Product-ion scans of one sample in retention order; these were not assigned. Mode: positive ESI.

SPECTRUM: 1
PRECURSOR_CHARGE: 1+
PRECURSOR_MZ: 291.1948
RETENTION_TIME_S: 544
| m/z | INTENSITY (%) |
| ---: | ---: |
| 95.085 | 8 |
| 119.086 | 10 |
| 133.101 | 10 |
| 137.096 | 6 |
| 149.096 | 9 |
| 171.117 | 8 |
| 173.132 | 9 |
| 175.112 | 13 |
| 203.143 | 9 |
| 211.149 | 8 |
| 213.164 | 12 |
| 215.144 | 8 |
| 229.159 | 12 |
| 231.138 | 11 |
| 231.174 | 28 |
| 255.174 | 16 |
| 273.185 | 100 |
| 291.195 | 55 |

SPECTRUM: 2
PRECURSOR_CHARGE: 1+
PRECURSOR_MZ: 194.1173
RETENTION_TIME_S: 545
| m/z | INTENSITY (%) |
| ---: | ---: |
| 107.049 | 2 |
| 135.044 | 38 |
| 161.096 | 2 |
| 162.091 | 4 |
| 176.107 | 5 |
| 177.115 | 17 |
| 194.118 | 100 |

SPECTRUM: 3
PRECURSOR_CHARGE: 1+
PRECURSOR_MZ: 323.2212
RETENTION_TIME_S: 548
| m/z | INTENSITY (%) |
| ---: | ---: |
| 79.054 | 27 |
| 81.070 | 31 |
| 91.054 | 42 |
| 93.070 | 35 |
| 95.085 | 22 |
| 105.070 | 40 |
| 107.085 | 28 |
| 119.086 | 42 |
| 121.101 | 62 |
| 131.085 | 35 |
| 133.101 | 100 |
| 135.117 | 44 |
| 145.101 | 31 |
| 147.117 | 72 |
| 171.117 | 32 |
| 213.164 | 89 |
| 231.174 | 79 |
| 323.221 | 49 |

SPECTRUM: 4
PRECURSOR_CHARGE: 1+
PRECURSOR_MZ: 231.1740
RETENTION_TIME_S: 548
| m/z | INTENSITY (%) |
| ---: | ---: |
| 81.070 | 4 |
| 91.054 | 12 |
| 95.085 | 4 |
| 105.070 | 24 |
| 117.070 | 5 |
| 119.086 | 11 |
| 121.101 | 8 |
| 131.086 | 16 |
| 133.101 | 26 |
| 143.085 | 5 |
| 145.101 | 13 |
| 147.117 | 34 |
| 157.101 | 8 |
| 171.117 | 14 |
| 185.133 | 6 |
| 187.148 | 7 |
| 213.164 | 56 |
| 231.174 | 100 |

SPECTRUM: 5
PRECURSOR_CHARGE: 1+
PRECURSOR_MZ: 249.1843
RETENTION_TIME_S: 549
| m/z | INTENSITY (%) |
| ---: | ---: |
| 79.055 | 13 |
| 81.070 | 13 |
| 93.070 | 33 |
| 95.086 | 17 |
| 107.086 | 29 |
| 119.086 | 13 |
| 121.101 | 58 |
| 131.085 | 11 |
| 133.101 | 17 |
| 135.117 | 42 |
| 147.117 | 16 |
| 149.096 | 16 |
| 171.117 | 11 |
| 189.164 | 13 |
| 213.164 | 19 |
| 217.123 | 10 |
| 231.174 | 18 |
| 249.185 | 100 |

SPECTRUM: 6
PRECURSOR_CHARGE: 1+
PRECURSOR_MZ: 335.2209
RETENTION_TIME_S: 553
| m/z | INTENSITY (%) |
| ---: | ---: |
| 81.070 | 13 |
| 85.065 | 17 |
| 95.086 | 15 |
| 121.101 | 15 |
| 145.101 | 14 |
| 149.097 | 22 |
| 171.117 | 13 |
| 185.132 | 15 |
| 189.091 | 16 |
| 201.127 | 16 |
| 213.128 | 34 |
| 233.153 | 21 |
| 245.153 | 100 |
| 299.200 | 13 |
| 303.195 | 64 |
| 317.174 | 20 |
| 317.210 | 21 |
| 335.218 | 49 |

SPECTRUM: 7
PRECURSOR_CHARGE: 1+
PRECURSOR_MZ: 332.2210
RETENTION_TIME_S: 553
| m/z | INTENSITY (%) |
| ---: | ---: |
| 81.070 | 8 |
| 91.054 | 16 |
| 95.086 | 11 |
| 109.101 | 13 |
| 117.070 | 16 |
| 120.081 | 31 |
| 123.117 | 11 |
| 129.070 | 15 |
| 131.086 | 18 |
| 157.101 | 10 |
| 162.091 | 11 |
| 171.117 | 14 |
| 237.164 | 11 |
| 244.206 | 100 |
| 255.174 | 8 |
| 272.201 | 7 |
| 286.216 | 48 |
| 314.212 | 20 |

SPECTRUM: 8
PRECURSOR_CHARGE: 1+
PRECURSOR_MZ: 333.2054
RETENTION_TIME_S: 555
| m/z | INTENSITY (%) |
| ---: | ---: |
| 107.086 | 5 |
| 133.101 | 4 |
| 145.101 | 4 |
| 157.101 | 8 |
| 159.117 | 6 |
| 171.117 | 7 |
| 173.096 | 4 |
| 173.132 | 6 |
| 177.091 | 4 |
| 185.132 | 5 |
| 199.111 | 5 |
| 213.164 | 8 |
| 217.122 | 9 |
| 259.133 | 7 |
| 273.184 | 9 |
| 277.143 | 11 |
| 315.195 | 10 |
| 333.206 | 100 |

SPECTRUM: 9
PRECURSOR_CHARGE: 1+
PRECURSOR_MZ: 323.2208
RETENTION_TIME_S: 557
| m/z | INTENSITY (%) |
| ---: | ---: |
| 81.070 | 24 |
| 91.054 | 37 |
| 93.070 | 25 |
| 105.070 | 34 |
| 107.085 | 19 |
| 119.085 | 37 |
| 121.101 | 49 |
| 131.085 | 33 |
| 133.101 | 100 |
| 135.117 | 34 |
| 145.101 | 31 |
| 147.117 | 72 |
| 157.101 | 19 |
| 171.117 | 32 |
| 203.179 | 22 |
| 213.164 | 87 |
| 231.174 | 84 |
| 323.221 | 46 |

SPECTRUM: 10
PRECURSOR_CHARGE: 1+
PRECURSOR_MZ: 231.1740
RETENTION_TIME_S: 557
| m/z | INTENSITY (%) |
| ---: | ---: |
| 81.070 | 5 |
| 91.054 | 12 |
| 95.085 | 4 |
| 105.070 | 19 |
| 117.070 | 5 |
| 119.085 | 11 |
| 121.101 | 8 |
| 131.085 | 15 |
| 133.101 | 25 |
| 135.117 | 4 |
| 145.101 | 12 |
| 147.117 | 31 |
| 157.101 | 7 |
| 171.117 | 13 |
| 185.132 | 5 |
| 187.148 | 6 |
| 213.164 | 55 |
| 231.174 | 100 |

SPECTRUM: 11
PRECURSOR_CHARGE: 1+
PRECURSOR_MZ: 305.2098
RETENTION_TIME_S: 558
| m/z | INTENSITY (%) |
| ---: | ---: |
| 79.054 | 23 |
| 81.070 | 23 |
| 91.054 | 38 |
| 93.070 | 31 |
| 95.086 | 21 |
| 105.070 | 69 |
| 107.086 | 21 |
| 119.086 | 28 |
| 121.101 | 36 |
| 131.086 | 30 |
| 133.101 | 31 |
| 135.117 | 19 |
| 145.101 | 27 |
| 147.117 | 44 |
| 171.117 | 25 |
| 213.164 | 38 |
| 231.175 | 17 |
| 305.210 | 100 |

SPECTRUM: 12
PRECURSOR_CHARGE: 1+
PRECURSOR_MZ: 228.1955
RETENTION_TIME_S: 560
| m/z | INTENSITY (%) |
| ---: | ---: |
| 81.070 | 64 |
| 83.086 | 39 |
| 95.086 | 100 |
| 97.101 | 30 |
| 109.101 | 57 |
| 111.080 | 8 |
| 111.117 | 9 |
| 119.085 | 9 |
| 123.117 | 12 |
| 128.951 | 13 |
| 133.101 | 16 |
| 147.117 | 4 |
| 163.940 | 25 |
| 175.148 | 36 |
| 181.951 | 19 |
| 186.956 | 12 |
| 193.159 | 12 |
| 210.222 | 19 |

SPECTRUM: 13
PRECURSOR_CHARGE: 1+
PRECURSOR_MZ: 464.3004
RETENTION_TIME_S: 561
| m/z | INTENSITY (%) |
| ---: | ---: |
| 95.086 | 36 |
| 106.050 | 59 |
| 107.086 | 60 |
| 109.101 | 100 |
| 121.101 | 68 |
| 133.101 | 43 |
| 135.117 | 85 |
| 145.101 | 41 |
| 147.117 | 49 |
| 151.112 | 72 |
| 159.117 | 53 |
| 162.076 | 43 |
| 171.117 | 58 |
| 173.133 | 40 |
| 185.133 | 62 |
| 241.195 | 36 |
| 428.280 | 78 |
| 446.290 | 58 |

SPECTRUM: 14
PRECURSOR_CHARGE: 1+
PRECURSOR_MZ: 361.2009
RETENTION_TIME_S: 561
| m/z | INTENSITY (%) |
| ---: | ---: |
| 81.070 | 4 |
| 109.065 | 5 |
| 119.086 | 4 |
| 123.080 | 5 |
| 127.039 | 11 |
| 133.101 | 4 |
| 137.096 | 14 |
| 151.075 | 14 |
| 159.117 | 6 |
| 161.096 | 4 |
| 181.086 | 11 |
| 189.128 | 6 |
| 207.138 | 10 |
| 227.107 | 5 |
| 259.132 | 6 |
| 269.154 | 7 |
| 343.191 | 7 |
| 361.201 | 100 |

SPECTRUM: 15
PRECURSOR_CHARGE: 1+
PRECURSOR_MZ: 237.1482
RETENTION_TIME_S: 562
| m/z | INTENSITY (%) |
| ---: | ---: |
| 83.086 | 6 |
| 85.029 | 11 |
| 95.086 | 6 |
| 109.065 | 7 |
| 113.023 | 100 |
| 121.101 | 6 |
| 125.132 | 15 |
| 137.060 | 9 |
| 155.070 | 9 |
| 219.139 | 5 |
| 237.148 | 29 |

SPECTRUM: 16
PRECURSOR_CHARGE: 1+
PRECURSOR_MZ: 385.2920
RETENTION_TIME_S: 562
| m/z | INTENSITY (%) |
| ---: | ---: |
| 81.070 | 9 |
| 91.054 | 10 |
| 93.070 | 9 |
| 95.085 | 15 |
| 107.086 | 15 |
| 109.101 | 12 |
| 119.086 | 14 |
| 133.101 | 9 |
| 145.101 | 18 |
| 149.097 | 11 |
| 163.113 | 9 |
| 183.116 | 12 |
| 213.127 | 9 |
| 308.281 | 10 |
| 339.195 | 8 |
| 353.171 | 15 |
| 367.190 | 9 |
| 385.287 | 100 |

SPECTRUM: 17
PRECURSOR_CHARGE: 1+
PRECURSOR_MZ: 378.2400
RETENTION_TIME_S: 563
| m/z | INTENSITY (%) |
| ---: | ---: |
| 79.054 | 5 |
| 80.050 | 15 |
| 81.070 | 5 |
| 82.065 | 5 |
| 91.054 | 8 |
| 93.070 | 7 |
| 94.065 | 59 |
| 96.081 | 4 |
| 105.070 | 7 |
| 119.085 | 9 |
| 133.101 | 6 |
| 245.226 | 5 |
| 260.237 | 5 |
| 262.253 | 100 |

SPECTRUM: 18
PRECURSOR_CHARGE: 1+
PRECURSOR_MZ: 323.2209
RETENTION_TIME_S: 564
| m/z | INTENSITY (%) |
| ---: | ---: |
| 81.070 | 23 |
| 91.054 | 31 |
| 93.070 | 27 |
| 95.086 | 17 |
| 105.070 | 37 |
| 107.086 | 21 |
| 119.086 | 34 |
| 121.101 | 32 |
| 131.085 | 25 |
| 133.101 | 100 |
| 135.117 | 31 |
| 145.101 | 26 |
| 147.117 | 65 |
| 171.117 | 41 |
| 203.179 | 21 |
| 213.164 | 80 |
| 231.174 | 75 |
| 323.221 | 37 |

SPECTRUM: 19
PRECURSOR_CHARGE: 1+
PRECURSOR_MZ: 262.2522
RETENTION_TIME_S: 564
| m/z | INTENSITY (%) |
| ---: | ---: |
| 81.070 | 14 |
| 83.086 | 4 |
| 93.070 | 12 |
| 95.085 | 17 |
| 105.070 | 14 |
| 107.085 | 19 |
| 109.101 | 7 |
| 119.086 | 12 |
| 121.101 | 12 |
| 123.117 | 4 |
| 124.112 | 11 |
| 133.101 | 5 |
| 135.117 | 6 |
| 138.128 | 5 |
| 149.132 | 8 |
| 163.148 | 3 |
| 245.226 | 9 |
| 262.253 | 100 |

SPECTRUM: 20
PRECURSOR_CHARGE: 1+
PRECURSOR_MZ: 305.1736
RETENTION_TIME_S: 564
| m/z | INTENSITY (%) |
| ---: | ---: |
| 125.060 | 5 |
| 133.101 | 5 |
| 151.075 | 12 |
| 157.101 | 6 |
| 159.117 | 10 |
| 161.096 | 9 |
| 173.133 | 5 |
| 189.091 | 9 |
| 199.148 | 8 |
| 203.107 | 9 |
| 203.143 | 5 |
| 227.143 | 8 |
| 231.102 | 8 |
| 245.154 | 19 |
| 249.112 | 9 |
| 259.168 | 6 |
| 287.164 | 16 |
| 305.174 | 100 |

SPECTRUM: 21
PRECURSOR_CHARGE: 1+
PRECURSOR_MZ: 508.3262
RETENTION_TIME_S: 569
| m/z | INTENSITY (%) |
| ---: | ---: |
| 86.097 | 5 |
| 104.107 | 100 |
| 132.102 | 22 |
| 178.108 | 6 |
| 508.327 | 71 |

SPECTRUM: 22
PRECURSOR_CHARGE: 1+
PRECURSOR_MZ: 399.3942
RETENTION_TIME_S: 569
| m/z | INTENSITY (%) |
| ---: | ---: |
| 81.070 | 4 |
| 93.070 | 8 |
| 100.112 | 56 |
| 111.044 | 5 |
| 117.138 | 17 |
| 119.086 | 4 |
| 129.055 | 8 |
| 133.101 | 5 |
| 145.101 | 9 |
| 147.065 | 12 |
| 364.357 | 9 |
| 381.203 | 4 |
| 381.315 | 8 |
| 381.384 | 100 |
| 399.395 | 48 |

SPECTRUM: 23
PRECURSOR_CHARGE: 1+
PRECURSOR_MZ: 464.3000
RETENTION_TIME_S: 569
| m/z | INTENSITY (%) |
| ---: | ---: |
| 106.050 | 50 |
| 107.086 | 59 |
| 109.101 | 89 |
| 121.101 | 70 |
| 133.101 | 39 |
| 135.117 | 78 |
| 145.101 | 36 |
| 147.117 | 37 |
| 151.112 | 67 |
| 159.117 | 53 |
| 162.076 | 100 |
| 171.117 | 50 |
| 173.133 | 30 |
| 185.132 | 56 |
| 241.195 | 39 |
| 346.238 | 37 |
| 428.279 | 87 |
| 446.291 | 64 |

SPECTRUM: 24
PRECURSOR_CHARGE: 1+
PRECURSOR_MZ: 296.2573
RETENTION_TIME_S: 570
| m/z | INTENSITY (%) |
| ---: | ---: |
| 79.054 | 10 |
| 80.050 | 11 |
| 81.070 | 22 |
| 82.065 | 12 |
| 86.060 | 18 |
| 93.070 | 12 |
| 95.086 | 21 |
| 107.086 | 20 |
| 109.101 | 15 |
| 112.076 | 8 |
| 119.085 | 7 |
| 121.101 | 21 |
| 123.117 | 10 |
| 131.086 | 8 |
| 135.117 | 9 |
| 248.237 | 8 |
| 260.237 | 13 |
| 278.247 | 100 |

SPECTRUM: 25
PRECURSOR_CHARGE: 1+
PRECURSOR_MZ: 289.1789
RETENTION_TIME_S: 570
| m/z | INTENSITY (%) |
| ---: | ---: |
| 109.065 | 5 |
| 137.096 | 5 |
| 151.075 | 100 |
| 175.075 | 18 |
| 231.138 | 19 |
| 289.179 | 15 |

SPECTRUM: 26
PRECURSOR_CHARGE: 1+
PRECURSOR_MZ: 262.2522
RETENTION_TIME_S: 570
| m/z | INTENSITY (%) |
| ---: | ---: |
| 81.070 | 17 |
| 83.086 | 5 |
| 93.070 | 14 |
| 95.086 | 27 |
| 105.070 | 14 |
| 107.085 | 29 |
| 109.101 | 11 |
| 119.086 | 20 |
| 121.101 | 20 |
| 123.117 | 6 |
| 124.112 | 11 |
| 133.101 | 10 |
| 135.117 | 8 |
| 147.117 | 4 |
| 149.133 | 12 |
| 163.148 | 5 |
| 245.226 | 16 |
| 262.253 | 100 |

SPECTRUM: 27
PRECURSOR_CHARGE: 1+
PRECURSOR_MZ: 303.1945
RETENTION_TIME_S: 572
| m/z | INTENSITY (%) |
| ---: | ---: |
| 95.049 | 8 |
| 95.086 | 9 |
| 105.070 | 4 |
| 107.085 | 7 |
| 119.086 | 5 |
| 123.080 | 21 |
| 133.101 | 10 |
| 135.117 | 8 |
| 151.075 | 31 |
| 159.117 | 4 |
| 161.096 | 10 |
| 179.107 | 14 |
| 189.127 | 11 |
| 197.117 | 6 |
| 207.138 | 18 |
| 229.122 | 4 |
| 285.184 | 5 |
| 303.195 | 100 |

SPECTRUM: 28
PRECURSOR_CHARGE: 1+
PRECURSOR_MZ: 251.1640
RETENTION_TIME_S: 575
| m/z | INTENSITY (%) |
| ---: | ---: |
| 131.086 | 7 |
| 145.101 | 9 |
| 173.133 | 41 |
| 191.143 | 9 |
| 219.138 | 100 |
| 233.154 | 4 |
| 251.163 | 14 |

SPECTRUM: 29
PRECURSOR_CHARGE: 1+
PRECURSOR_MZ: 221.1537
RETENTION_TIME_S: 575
| m/z | INTENSITY (%) |
| ---: | ---: |
| 95.086 | 2 |
| 105.070 | 2 |
| 107.085 | 2 |
| 119.085 | 5 |
| 121.101 | 2 |
| 133.101 | 10 |
| 135.117 | 2 |
| 145.101 | 2 |
| 151.075 | 7 |
| 161.096 | 2 |
| 161.133 | 31 |
| 163.111 | 2 |
| 165.090 | 2 |
| 175.148 | 3 |
| 179.143 | 5 |
| 185.132 | 2 |
| 203.144 | 3 |
| 221.154 | 100 |

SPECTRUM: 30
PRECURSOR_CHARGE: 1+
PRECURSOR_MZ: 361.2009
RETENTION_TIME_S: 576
| m/z | INTENSITY (%) |
| ---: | ---: |
| 81.070 | 16 |
| 93.070 | 8 |
| 95.086 | 15 |
| 97.065 | 29 |
| 107.085 | 9 |
| 109.101 | 9 |
| 119.086 | 7 |
| 121.101 | 24 |
| 127.039 | 8 |
| 135.117 | 15 |
| 137.096 | 11 |
| 151.075 | 14 |
| 181.086 | 12 |
| 207.138 | 7 |
| 219.211 | 8 |
| 237.222 | 24 |
| 343.191 | 9 |
| 361.201 | 100 |

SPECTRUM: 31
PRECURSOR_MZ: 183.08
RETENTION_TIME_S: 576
| m/z | INTENSITY (%) |
| ---: | ---: |
| 90.948 | 8 |
| 105.034 | 84 |
| 113.964 | 100 |
| 131.974 | 54 |
| 141.959 | 14 |
| 154.990 | 5 |
| 159.969 | 22 |
| 183.080 | 18 |

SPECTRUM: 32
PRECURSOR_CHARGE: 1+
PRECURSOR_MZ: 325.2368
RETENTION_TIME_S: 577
| m/z | INTENSITY (%) |
| ---: | ---: |
| 79.054 | 32 |
| 81.070 | 49 |
| 93.070 | 53 |
| 95.086 | 34 |
| 107.085 | 35 |
| 109.101 | 25 |
| 121.101 | 51 |
| 131.085 | 28 |
| 133.101 | 25 |
| 135.117 | 85 |
| 145.101 | 25 |
| 147.117 | 23 |
| 149.132 | 53 |
| 159.117 | 30 |
| 173.132 | 26 |
| 215.180 | 100 |
| 233.190 | 91 |
| 237.112 | 28 |

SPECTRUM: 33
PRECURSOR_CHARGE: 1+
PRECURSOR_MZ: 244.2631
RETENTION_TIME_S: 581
| m/z | INTENSITY (%) |
| ---: | ---: |
| 83.086 | 13 |
| 97.101 | 9 |
| 226.253 | 100 |
| 244.263 | 15 |

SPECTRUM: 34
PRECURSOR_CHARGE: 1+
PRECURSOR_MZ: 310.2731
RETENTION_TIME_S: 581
| m/z | INTENSITY (%) |
| ---: | ---: |
| 79.055 | 16 |
| 81.070 | 100 |
| 86.060 | 49 |
| 93.070 | 21 |
| 95.086 | 56 |
| 105.070 | 16 |
| 107.086 | 23 |
| 109.101 | 23 |
| 119.085 | 12 |
| 121.101 | 17 |
| 123.117 | 15 |
| 131.086 | 15 |
| 133.101 | 15 |
| 135.117 | 13 |
| 145.101 | 19 |
| 179.179 | 12 |
| 274.252 | 16 |
| 292.263 | 59 |

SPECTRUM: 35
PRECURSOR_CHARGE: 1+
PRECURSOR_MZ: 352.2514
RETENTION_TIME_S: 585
| m/z | INTENSITY (%) |
| ---: | ---: |
| 81.070 | 13 |
| 83.086 | 7 |
| 95.086 | 19 |
| 97.101 | 5 |
| 105.996 | 11 |
| 109.101 | 15 |
| 124.006 | 69 |
| 242.199 | 4 |
| 252.268 | 14 |
| 260.209 | 4 |
| 311.184 | 11 |
| 334.241 | 100 |
| 352.253 | 34 |

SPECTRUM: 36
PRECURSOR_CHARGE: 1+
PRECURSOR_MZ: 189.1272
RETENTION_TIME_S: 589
| m/z | INTENSITY (%) |
| ---: | ---: |
| 119.086 | 4 |
| 143.085 | 4 |
| 145.101 | 12 |
| 147.117 | 5 |
| 156.094 | 32 |
| 159.117 | 19 |
| 171.117 | 81 |
| 174.104 | 5 |
| 189.127 | 100 |

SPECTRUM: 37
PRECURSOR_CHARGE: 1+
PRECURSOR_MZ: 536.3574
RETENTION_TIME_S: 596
| m/z | INTENSITY (%) |
| ---: | ---: |
| 104.107 | 100 |
| 132.102 | 20 |
| 536.358 | 78 |

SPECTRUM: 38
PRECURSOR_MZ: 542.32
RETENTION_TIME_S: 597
| m/z | INTENSITY (%) |
| ---: | ---: |
| 81.070 | 5 |
| 86.097 | 34 |
| 95.085 | 5 |
| 104.107 | 57 |
| 125.000 | 9 |
| 146.982 | 48 |
| 184.073 | 100 |
| 337.274 | 16 |
| 455.277 | 15 |
| 483.248 | 33 |
| 524.315 | 5 |
| 542.325 | 26 |

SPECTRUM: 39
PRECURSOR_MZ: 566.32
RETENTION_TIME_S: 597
| m/z | INTENSITY (%) |
| ---: | ---: |
| 81.070 | 4 |
| 86.096 | 41 |
| 91.054 | 5 |
| 95.085 | 4 |
| 104.107 | 57 |
| 105.070 | 5 |
| 119.085 | 6 |
| 125.000 | 6 |
| 146.982 | 51 |
| 184.073 | 100 |
| 361.274 | 5 |
| 383.256 | 14 |
| 507.248 | 63 |
| 566.326 | 20 |

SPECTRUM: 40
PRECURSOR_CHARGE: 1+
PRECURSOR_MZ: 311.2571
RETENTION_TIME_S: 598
| m/z | INTENSITY (%) |
| ---: | ---: |
| 79.054 | 8 |
| 81.070 | 30 |
| 83.086 | 29 |
| 93.070 | 15 |
| 95.086 | 26 |
| 97.065 | 5 |
| 97.101 | 20 |
| 107.086 | 12 |
| 109.101 | 11 |
| 111.080 | 5 |
| 111.117 | 6 |
| 121.101 | 22 |
| 123.117 | 7 |
| 135.117 | 18 |
| 137.133 | 5 |
| 149.132 | 7 |
| 237.222 | 5 |
| 311.257 | 100 |

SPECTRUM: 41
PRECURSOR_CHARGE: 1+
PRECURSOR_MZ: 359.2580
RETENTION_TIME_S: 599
| m/z | INTENSITY (%) |
| ---: | ---: |
| 81.070 | 93 |
| 91.054 | 85 |
| 93.070 | 100 |
| 95.049 | 57 |
| 95.085 | 79 |
| 105.070 | 90 |
| 107.085 | 89 |
| 117.070 | 59 |
| 119.085 | 81 |
| 129.055 | 53 |
| 131.085 | 80 |
| 133.101 | 78 |
| 145.101 | 62 |
| 159.116 | 70 |
| 183.117 | 53 |
| 267.210 | 51 |
| 341.212 | 52 |
| 359.255 | 84 |

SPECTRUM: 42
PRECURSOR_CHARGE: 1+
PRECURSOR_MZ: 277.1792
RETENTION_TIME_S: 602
| m/z | INTENSITY (%) |
| ---: | ---: |
| 147.044 | 71 |
| 165.055 | 100 |
| 203.106 | 21 |
| 221.117 | 49 |
| 259.169 | 5 |
| 277.179 | 6 |

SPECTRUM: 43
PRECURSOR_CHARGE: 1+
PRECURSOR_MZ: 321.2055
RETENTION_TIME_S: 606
| m/z | INTENSITY (%) |
| ---: | ---: |
| 95.086 | 7 |
| 97.028 | 14 |
| 105.070 | 5 |
| 107.086 | 6 |
| 119.086 | 8 |
| 123.081 | 6 |
| 133.101 | 9 |
| 135.080 | 9 |
| 145.101 | 7 |
| 151.112 | 6 |
| 159.117 | 6 |
| 187.149 | 7 |
| 191.143 | 32 |
| 201.127 | 6 |
| 219.138 | 65 |
| 285.147 | 6 |
| 289.179 | 16 |
| 321.208 | 100 |

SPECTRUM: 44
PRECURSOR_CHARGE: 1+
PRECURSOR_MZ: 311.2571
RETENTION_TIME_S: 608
| m/z | INTENSITY (%) |
| ---: | ---: |
| 79.054 | 7 |
| 81.070 | 20 |
| 83.086 | 18 |
| 93.070 | 8 |
| 95.086 | 22 |
| 97.065 | 4 |
| 97.101 | 13 |
| 107.085 | 9 |
| 109.101 | 9 |
| 111.080 | 4 |
| 111.117 | 5 |
| 121.101 | 15 |
| 123.117 | 6 |
| 135.117 | 9 |
| 137.132 | 4 |
| 149.133 | 6 |
| 237.221 | 5 |
| 311.257 | 100 |

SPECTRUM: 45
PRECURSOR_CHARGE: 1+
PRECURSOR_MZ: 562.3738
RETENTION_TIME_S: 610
| m/z | INTENSITY (%) |
| ---: | ---: |
| 104.107 | 100 |
| 132.102 | 19 |
| 562.374 | 76 |

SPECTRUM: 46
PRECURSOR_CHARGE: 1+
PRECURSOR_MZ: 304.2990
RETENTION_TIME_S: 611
| m/z | INTENSITY (%) |
| ---: | ---: |
| 80.050 | 2 |
| 91.054 | 38 |
| 212.237 | 24 |
| 304.299 | 100 |

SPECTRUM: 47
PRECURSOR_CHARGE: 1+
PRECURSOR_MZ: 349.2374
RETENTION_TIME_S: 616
| m/z | INTENSITY (%) |
| ---: | ---: |
| 79.054 | 60 |
| 81.070 | 69 |
| 91.054 | 43 |
| 93.070 | 97 |
| 95.086 | 56 |
| 105.070 | 44 |
| 107.085 | 93 |
| 119.085 | 44 |
| 121.101 | 42 |
| 131.085 | 38 |
| 135.080 | 40 |
| 145.101 | 48 |
| 149.133 | 56 |
| 151.075 | 100 |
| 171.116 | 39 |
| 183.117 | 42 |
| 201.127 | 40 |
| 349.236 | 45 |

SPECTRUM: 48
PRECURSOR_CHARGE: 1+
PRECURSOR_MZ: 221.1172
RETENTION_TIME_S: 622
| m/z | INTENSITY (%) |
| ---: | ---: |
| 137.060 | 11 |
| 161.096 | 100 |
| 165.055 | 77 |
| 175.112 | 25 |
| 179.107 | 57 |
| 203.107 | 23 |
| 221.117 | 66 |

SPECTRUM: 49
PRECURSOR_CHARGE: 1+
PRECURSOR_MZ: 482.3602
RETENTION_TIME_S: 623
| m/z | INTENSITY (%) |
| ---: | ---: |
| 86.097 | 10 |
| 104.107 | 100 |
| 125.000 | 6 |
| 184.073 | 14 |
| 482.361 | 18 |

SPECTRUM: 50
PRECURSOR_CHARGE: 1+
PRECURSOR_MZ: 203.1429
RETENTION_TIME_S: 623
| m/z | INTENSITY (%) |
| ---: | ---: |
| 111.968 | 1 |
| 119.085 | 3 |
| 143.085 | 2 |
| 157.101 | 6 |
| 159.117 | 1 |
| 161.096 | 3 |
| 161.132 | 2 |
| 170.109 | 11 |
| 185.132 | 26 |
| 203.143 | 100 |

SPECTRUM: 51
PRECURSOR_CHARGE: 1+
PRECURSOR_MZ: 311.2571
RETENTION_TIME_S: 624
| m/z | INTENSITY (%) |
| ---: | ---: |
| 79.054 | 3 |
| 81.070 | 11 |
| 83.086 | 50 |
| 85.101 | 8 |
| 93.070 | 6 |
| 95.086 | 8 |
| 97.065 | 5 |
| 97.101 | 45 |
| 107.085 | 5 |
| 109.101 | 5 |
| 111.080 | 3 |
| 111.117 | 12 |
| 121.101 | 10 |
| 123.117 | 3 |
| 135.117 | 7 |
| 149.133 | 4 |
| 163.148 | 3 |
| 311.257 | 100 |

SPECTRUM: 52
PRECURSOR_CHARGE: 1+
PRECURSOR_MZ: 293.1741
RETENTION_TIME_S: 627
| m/z | INTENSITY (%) |
| ---: | ---: |
| 85.065 | 4 |
| 111.044 | 6 |
| 153.055 | 13 |
| 163.039 | 6 |
| 181.050 | 35 |
| 191.107 | 12 |
| 209.117 | 45 |
| 219.102 | 8 |
| 237.112 | 100 |
| 293.175 | 41 |

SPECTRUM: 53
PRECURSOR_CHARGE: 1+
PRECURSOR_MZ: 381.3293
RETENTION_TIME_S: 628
| m/z | INTENSITY (%) |
| ---: | ---: |
| 113.016 | 1 |
| 129.048 | 14 |
| 131.027 | 2 |
| 145.043 | 21 |
| 347.288 | 3 |
| 363.319 | 8 |
| 365.297 | 4 |
| 381.330 | 100 |

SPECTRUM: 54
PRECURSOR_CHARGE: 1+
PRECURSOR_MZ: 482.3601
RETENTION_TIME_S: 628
| m/z | INTENSITY (%) |
| ---: | ---: |
| 86.097 | 9 |
| 104.107 | 100 |
| 125.000 | 5 |
| 184.073 | 14 |
| 482.360 | 18 |

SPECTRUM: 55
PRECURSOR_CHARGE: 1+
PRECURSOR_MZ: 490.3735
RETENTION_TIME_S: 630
| m/z | INTENSITY (%) |
| ---: | ---: |
| 104.107 | 100 |
| 132.102 | 20 |
| 490.374 | 87 |

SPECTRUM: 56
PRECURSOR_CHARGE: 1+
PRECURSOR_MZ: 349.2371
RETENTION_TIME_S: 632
| m/z | INTENSITY (%) |
| ---: | ---: |
| 81.070 | 27 |
| 93.070 | 26 |
| 95.085 | 32 |
| 107.086 | 24 |
| 109.065 | 10 |
| 109.101 | 10 |
| 119.085 | 24 |
| 121.101 | 18 |
| 123.080 | 10 |
| 133.101 | 23 |
| 143.085 | 11 |
| 145.101 | 26 |
| 159.117 | 10 |
| 171.117 | 10 |
| 197.133 | 10 |
| 303.229 | 11 |
| 317.210 | 11 |
| 349.235 | 100 |

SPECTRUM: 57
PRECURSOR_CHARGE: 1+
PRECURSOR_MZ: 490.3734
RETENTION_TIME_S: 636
| m/z | INTENSITY (%) |
| ---: | ---: |
| 104.107 | 100 |
| 132.102 | 20 |
| 490.372 | 99 |

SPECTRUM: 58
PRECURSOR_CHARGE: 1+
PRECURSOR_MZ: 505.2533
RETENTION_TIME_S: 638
| m/z | INTENSITY (%) |
| ---: | ---: |
| 83.086 | 10 |
| 97.101 | 9 |
| 176.992 | 48 |
| 195.003 | 99 |
| 269.039 | 5 |
| 311.257 | 43 |
| 351.251 | 6 |
| 413.207 | 19 |
| 431.217 | 5 |
| 487.243 | 13 |
| 505.253 | 100 |

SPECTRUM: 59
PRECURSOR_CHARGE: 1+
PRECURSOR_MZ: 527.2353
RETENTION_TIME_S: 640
| m/z | INTENSITY (%) |
| ---: | ---: |
| 124.937 | 5 |
| 198.974 | 74 |
| 312.261 | 5 |
| 435.189 | 100 |
| 527.235 | 37 |

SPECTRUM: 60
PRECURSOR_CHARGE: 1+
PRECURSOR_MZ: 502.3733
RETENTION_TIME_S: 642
| m/z | INTENSITY (%) |
| ---: | ---: |
| 85.101 | 21 |
| 87.044 | 5 |
| 89.060 | 100 |
| 93.070 | 8 |
| 95.086 | 4 |
| 121.065 | 53 |
| 133.086 | 61 |
| 135.081 | 12 |
| 147.081 | 11 |
| 163.112 | 5 |
| 165.091 | 38 |
| 177.113 | 17 |
| 209.117 | 13 |
| 247.205 | 23 |
| 291.231 | 46 |
| 313.273 | 10 |
| 359.207 | 51 |
| 485.347 | 32 |

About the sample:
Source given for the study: environmental samples
Acquired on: Q Exactive
Study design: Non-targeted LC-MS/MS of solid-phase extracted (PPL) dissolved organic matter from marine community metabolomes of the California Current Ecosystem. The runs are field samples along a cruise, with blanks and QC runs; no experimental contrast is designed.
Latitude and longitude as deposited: 34.85 N, 121.60 W
Method: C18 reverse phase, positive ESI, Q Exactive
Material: seawater dissolved organic matter
Extract: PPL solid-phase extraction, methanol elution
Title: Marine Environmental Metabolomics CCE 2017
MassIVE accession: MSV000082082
